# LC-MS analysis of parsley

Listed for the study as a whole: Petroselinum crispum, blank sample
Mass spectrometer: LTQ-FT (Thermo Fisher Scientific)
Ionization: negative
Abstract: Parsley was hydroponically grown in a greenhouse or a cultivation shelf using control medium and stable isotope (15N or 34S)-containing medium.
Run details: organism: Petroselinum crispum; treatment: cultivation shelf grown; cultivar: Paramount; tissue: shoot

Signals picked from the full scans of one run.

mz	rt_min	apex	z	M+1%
403.161	39.35	2.2e4	-	-
435.189	39.35	2.0e4	-	-
449.109	39.35	1.1e4	-	-
503.176	39.43	1.6e5	1	26
695.214	39.43	1.6e5	-	-
337.150	39.43	1.1e5	-	-
529.120	39.43	8.6e4	1	21
593.283	39.43	3.3e4	-	-
417.175	39.43	2.9e4	-	-
697.223	39.43	2.7e4	-	-
595.225	39.43	2.2e4	-	-
797.342	39.43	1.4e4	-	-
329.070	39.51	3.5e4	-	-
425.072	39.51	2.9e4	-	-
483.208	39.51	2.6e4	-	-
583.208	39.51	1.8e4	-	-
579.228	39.51	1.7e4	-	-
408.151	39.51	1.4e4	-	-
345.064	39.51	1.3e4	-	-
499.237	39.57	1.3e5	-	-
439.182	39.57	4.1e4	-	-
459.186	39.57	3.0e4	-	-
501.161	39.57	2.6e4	-	-
1124.121	39.57	2.1e4	-	-
957.427	39.57	1.7e4	-	-
753.279	39.63	8.5e4	-	-
835.324	39.63	8.2e4	-	-
526.216	39.63	4.9e4	-	-
891.410	39.63	4.8e4	-	-
444.172	39.63	4.8e4	-	-
417.136	39.63	4.5e4	-	-
381.082	39.63	4.2e4	-	-
593.209	39.63	4.1e4	1	28
597.238	39.63	3.5e4	-	-
367.103	39.63	2.8e4	-	-
371.134	39.63	1.3e4	-	-
879.405	39.70	9.7e4	1	43
961.450	39.70	8.4e4	1	40
503.143	39.70	8.1e4	1	24
767.261	39.70	7.6e4	-	-
